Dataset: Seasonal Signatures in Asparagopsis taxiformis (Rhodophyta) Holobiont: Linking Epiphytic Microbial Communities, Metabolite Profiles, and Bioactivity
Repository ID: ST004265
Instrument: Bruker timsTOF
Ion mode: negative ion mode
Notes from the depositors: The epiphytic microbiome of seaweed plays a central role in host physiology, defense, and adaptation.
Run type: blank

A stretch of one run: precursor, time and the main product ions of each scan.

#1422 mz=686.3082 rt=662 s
{"mass": [134.8937, 296.2545, 312.2856, 476.2721, 641.5717, 642.5771],
 "height": [13, 9, 13, 8, 100, 32]}

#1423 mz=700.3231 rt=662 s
{"mass": [264.9944, 284.9967, 305.0015, 312.2914, 313.2817, 313.2938, 426.2759, 457.2754, 476.2746, 496.2816, 497.2851, 641.5169, 641.5724, 642.5742],
 "height": [3, 4, 5, 35, 2, 4, 3, 3, 4, 7, 3, 3, 100, 30]}

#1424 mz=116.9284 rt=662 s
{"mass": [100.9261, 116.9280],
 "height": [43, 100]}

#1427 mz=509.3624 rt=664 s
{"mass": [241.2172, 363.1883, 433.2620, 434.2565],
 "height": [46, 100, 41, 55]}

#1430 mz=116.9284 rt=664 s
{"mass": [100.9257, 116.9285],
 "height": [45, 100]}

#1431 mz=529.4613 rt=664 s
{"mass": [131.0331, 529.4620],
 "height": [3, 100]}

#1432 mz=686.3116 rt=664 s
{"mass": [312.2924, 456.2574, 461.3169, 476.2743, 641.5235, 641.5708, 642.5764],
 "height": [18, 11, 8, 10, 10, 100, 29]}

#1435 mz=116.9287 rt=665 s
{"mass": [100.9265, 116.9292],
 "height": [100, 90]}

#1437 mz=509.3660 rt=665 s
{"mass": [363.1845],
 "height": [100]}

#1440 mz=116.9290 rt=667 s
{"mass": [100.9262, 116.9290],
 "height": [37, 100]}

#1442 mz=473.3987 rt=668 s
{"mass": [219.0891, 387.2718, 457.3527],
 "height": [100, 82, 94]}

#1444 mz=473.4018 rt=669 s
{"mass": [219.0862, 387.2765, 415.3067, 457.3573],
 "height": [100, 36, 27, 74]}

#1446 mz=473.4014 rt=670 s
{"mass": [219.0861, 347.0067, 387.2791, 457.3564, 458.3557],
 "height": [89, 46, 49, 63, 100]}

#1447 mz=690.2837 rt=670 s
{"mass": [126.9064, 135.8948, 284.2600, 285.2636, 642.5687, 642.5741, 643.5764],
 "height": [43, 41, 94, 44, 95, 100, 46]}

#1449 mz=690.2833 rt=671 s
{"mass": [216.8330, 284.2458, 284.2581, 641.5615, 642.5736, 644.5744],
 "height": [19, 18, 100, 17, 53, 31]}

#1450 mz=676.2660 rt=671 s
{"mass": [199.1624, 391.3228],
 "height": [100, 88]}

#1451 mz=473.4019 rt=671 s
{"mass": [161.0990, 219.0893, 387.2758, 457.3493],
 "height": [39, 100, 88, 50]}

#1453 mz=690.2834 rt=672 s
{"mass": [112.9861, 284.2582, 285.2629, 286.2672, 300.2587, 434.3084, 595.4599, 642.5801, 643.5697],
 "height": [6, 100, 14, 10, 6, 7, 7, 28, 10]}

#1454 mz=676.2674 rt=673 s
{"mass": [115.2120, 116.9265, 126.9041, 283.2908],
 "height": [87, 93, 82, 100]}

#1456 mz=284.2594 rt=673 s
{"mass": [221.0673],
 "height": [100]}

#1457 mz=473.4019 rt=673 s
{"mass": [145.0326, 219.0885, 387.2758, 457.3502, 457.3625],
 "height": [29, 37, 44, 100, 72]}

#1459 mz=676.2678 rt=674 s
{"mass": [126.9029, 618.4880],
 "height": [100, 92]}

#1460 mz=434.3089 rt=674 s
{"mass": [202.9911, 312.2930, 417.2898],
 "height": [30, 100, 33]}

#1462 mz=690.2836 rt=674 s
{"mass": [126.9054, 216.8326, 284.2597, 285.2629, 298.2810, 312.2913, 440.1263, 526.2552, 642.5616, 642.5781, 643.5779],
 "height": [9, 8, 100, 15, 7, 13, 7, 7, 10, 14, 16]}

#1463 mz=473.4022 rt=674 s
{"mass": [219.0887, 388.2722, 457.3505],
 "height": [100, 55, 100]}

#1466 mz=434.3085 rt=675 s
{"mass": [139.0229, 312.2895],
 "height": [100, 71]}

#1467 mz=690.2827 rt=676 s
{"mass": [157.0864, 284.2599, 285.2580, 285.2646, 302.9917, 305.9758, 312.2915, 550.2392, 570.2453, 642.5772, 643.5748, 672.3046],
 "height": [5, 100, 20, 23, 8, 5, 8, 9, 9, 8, 9, 6]}

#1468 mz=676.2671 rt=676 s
{"mass": [201.1162, 617.4776],
 "height": [83, 100]}

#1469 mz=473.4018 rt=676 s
{"mass": [219.0881, 457.3550],
 "height": [100, 67]}

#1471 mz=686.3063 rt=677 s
{"mass": [312.2891, 641.5680, 642.5727],
 "height": [44, 100, 38]}

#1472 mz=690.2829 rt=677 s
{"mass": [136.8912, 284.2597, 285.2635, 286.2626, 595.4734, 642.5737, 643.5762],
 "height": [9, 100, 49, 7, 6, 30, 18]}

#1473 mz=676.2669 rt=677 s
{"mass": [126.9035],
 "height": [100]}

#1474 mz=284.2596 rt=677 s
{"mass": [221.0675],
 "height": [100]}

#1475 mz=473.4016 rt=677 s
{"mass": [219.0895, 312.3004, 387.2728, 457.3505],
 "height": [100, 36, 66, 47]}

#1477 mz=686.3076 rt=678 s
{"mass": [312.2908, 641.5744, 642.5685],
 "height": [34, 100, 31]}

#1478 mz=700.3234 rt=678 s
{"mass": [284.9962, 305.0051, 312.2905, 313.2946, 476.2733, 516.2906, 625.3127, 641.5742, 641.9985, 642.2933, 642.5735],
 "height": [5, 5, 46, 19, 6, 10, 4, 100, 4, 4, 31]}

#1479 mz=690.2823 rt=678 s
{"mass": [134.8949, 284.2594, 285.2626, 642.5761, 642.9973, 643.5741],
 "height": [6, 100, 9, 11, 7, 5]}

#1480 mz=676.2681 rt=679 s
{"mass": [284.2604, 617.4745],
 "height": [100, 96]}

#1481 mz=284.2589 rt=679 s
{"mass": [221.0667],
 "height": [100]}

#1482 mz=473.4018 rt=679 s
{"mass": [219.0884, 387.2743, 457.3564],
 "height": [100, 63, 50]}

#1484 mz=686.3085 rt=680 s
{"mass": [134.8943, 264.9883, 312.2871, 313.2920, 641.5683, 642.5765],
 "height": [67, 25, 50, 29, 100, 48]}

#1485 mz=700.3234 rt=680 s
{"mass": [312.2906, 313.2960, 314.2998, 456.2603, 457.2684, 476.2769, 496.2819, 497.2870, 516.2888, 517.2905, 540.2852, 641.5284, 641.5729, 642.5732],
 "height": [61, 26, 4, 7, 5, 21, 12, 4, 5, 7, 4, 4, 100, 25]}

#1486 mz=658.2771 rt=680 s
{"mass": [184.9085, 284.2646, 611.3311],
 "height": [71, 55, 100]}

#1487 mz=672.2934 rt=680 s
{"mass": [116.9284, 219.0849, 282.2843, 284.2603, 593.3209, 612.3307],
 "height": [100, 48, 85, 64, 51, 75]}

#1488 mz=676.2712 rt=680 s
{"mass": [284.2462, 284.2609, 601.4437],
 "height": [87, 100, 72]}

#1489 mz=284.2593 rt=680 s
{"mass": [221.0643],
 "height": [100]}

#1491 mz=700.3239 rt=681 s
{"mass": [264.9887, 284.9980, 288.2106, 312.2534, 312.2915, 313.2932, 476.2722, 477.2630, 496.2839, 497.2832, 516.2889, 517.2995, 641.5722, 642.5718],
 "height": [8, 7, 5, 5, 100, 27, 22, 6, 18, 6, 17, 5, 91, 30]}

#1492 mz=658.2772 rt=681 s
{"mass": [136.8936, 285.2650],
 "height": [100, 95]}

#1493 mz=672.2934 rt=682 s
{"mass": [116.9257, 282.2851, 469.2536, 611.3250],
 "height": [86, 76, 52, 100]}

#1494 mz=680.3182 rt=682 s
{"mass": [126.9042, 164.1017],
 "height": [100, 31]}

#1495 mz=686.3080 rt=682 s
{"mass": [312.2866, 312.2984, 313.2950, 641.5729, 642.5775],
 "height": [81, 32, 28, 100, 31]}

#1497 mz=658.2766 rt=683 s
{"mass": [611.3337, 612.3367],
 "height": [100, 75]}

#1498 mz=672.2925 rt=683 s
{"mass": [116.9272, 282.2774, 284.2610, 611.3281, 612.3321],
 "height": [57, 84, 100, 94, 60]}

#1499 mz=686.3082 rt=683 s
{"mass": [134.8957, 312.2910, 313.2935, 641.5759, 642.5750],
 "height": [54, 100, 15, 39, 19]}

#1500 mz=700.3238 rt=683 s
{"mass": [216.9905, 264.9921, 284.9978, 312.1134, 312.2901, 313.2930, 456.2690, 476.2775, 496.2836, 497.2874, 516.2867, 540.2709, 641.5762, 642.5764],
 "height": [6, 7, 6, 5, 83, 16, 7, 27, 16, 6, 13, 6, 100, 23]}

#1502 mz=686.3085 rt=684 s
{"mass": [312.2924, 313.2960, 496.2803, 641.5723, 642.5711],
 "height": [57, 36, 30, 100, 20]}

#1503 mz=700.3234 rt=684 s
{"mass": [264.9891, 284.9986, 312.2922, 313.2920, 426.2823, 456.2718, 476.2742, 477.2747, 496.2814, 497.2834, 516.2908, 517.2842, 641.5724, 642.5805],
 "height": [13, 9, 100, 27, 6, 8, 15, 9, 19, 14, 14, 9, 64, 18]}

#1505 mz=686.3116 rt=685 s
{"mass": [130.9429, 312.2899, 476.2780, 641.5712, 642.5742],
 "height": [35, 74, 56, 100, 49]}

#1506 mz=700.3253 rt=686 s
{"mass": [264.9905, 305.0060, 312.2906, 313.2945, 456.2656, 476.2759, 496.2799, 516.2869, 641.5714, 642.5728],
 "height": [18, 8, 100, 34, 11, 25, 17, 22, 69, 31]}

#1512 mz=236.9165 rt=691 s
{"mass": [221.0651],
 "height": [100]}

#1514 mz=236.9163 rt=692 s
{"mass": [218.9074],
 "height": [100]}

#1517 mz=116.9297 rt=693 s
{"mass": [100.9257, 116.9301],
 "height": [34, 100]}

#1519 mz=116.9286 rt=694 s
{"mass": [100.9268, 116.9294],
 "height": [74, 100]}

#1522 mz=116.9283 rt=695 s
{"mass": [100.9258, 116.9280],
 "height": [60, 100]}

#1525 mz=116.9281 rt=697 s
{"mass": [100.9260, 116.9292],
 "height": [65, 100]}

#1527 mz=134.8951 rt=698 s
{"mass": [134.8944],
 "height": [100]}

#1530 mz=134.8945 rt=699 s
{"mass": [134.8943],
 "height": [100]}

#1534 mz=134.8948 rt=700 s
{"mass": [134.8947],
 "height": [100]}

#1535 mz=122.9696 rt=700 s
{"mass": [122.9692],
 "height": [100]}

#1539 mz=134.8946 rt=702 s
{"mass": [134.8951],
 "height": [100]}

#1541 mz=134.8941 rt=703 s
{"mass": [134.8954],
 "height": [100]}

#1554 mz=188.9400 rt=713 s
{"mass": [126.9048, 188.9378],
 "height": [100, 25]}

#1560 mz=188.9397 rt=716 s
{"mass": [126.9053],
 "height": [100]}

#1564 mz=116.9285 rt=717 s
{"mass": [100.9260, 116.9288],
 "height": [29, 100]}

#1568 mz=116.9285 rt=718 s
{"mass": [100.9254, 116.9284],
 "height": [53, 100]}

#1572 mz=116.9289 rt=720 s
{"mass": [100.9262, 116.9282],
 "height": [23, 100]}

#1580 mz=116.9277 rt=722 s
{"mass": [100.9264, 116.9284],
 "height": [42, 100]}

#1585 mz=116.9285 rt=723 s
{"mass": [100.9261, 101.9320, 116.9289],
 "height": [34, 22, 100]}

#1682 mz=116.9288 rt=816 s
{"mass": [100.9269, 116.9276],
 "height": [24, 100]}

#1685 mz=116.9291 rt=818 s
{"mass": [100.9257, 116.9272],
 "height": [89, 100]}

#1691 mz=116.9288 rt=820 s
{"mass": [100.9267, 116.9282],
 "height": [57, 100]}

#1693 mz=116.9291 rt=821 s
{"mass": [100.9257, 116.9282],
 "height": [36, 100]}

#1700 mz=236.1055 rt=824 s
{"mass": [135.0430],
 "height": [100]}

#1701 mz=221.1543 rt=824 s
{"mass": [156.9456, 221.1531],
 "height": [41, 100]}

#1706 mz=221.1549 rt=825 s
{"mass": [138.9096],
 "height": [100]}

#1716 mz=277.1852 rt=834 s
{"mass": [277.1833],
 "height": [100]}

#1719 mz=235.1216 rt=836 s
{"mass": [177.0946, 179.0582, 235.1227],
 "height": [100, 45, 62]}

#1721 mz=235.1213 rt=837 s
{"mass": [172.9581, 177.0922, 220.0960, 235.1231],
 "height": [75, 100, 70, 75]}

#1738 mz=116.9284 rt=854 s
{"mass": [100.9265, 116.9281],
 "height": [61, 100]}

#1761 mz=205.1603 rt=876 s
{"mass": [167.2546, 205.1595],
 "height": [6, 100]}

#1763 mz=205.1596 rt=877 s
{"mass": [205.1601],
 "height": [100]}
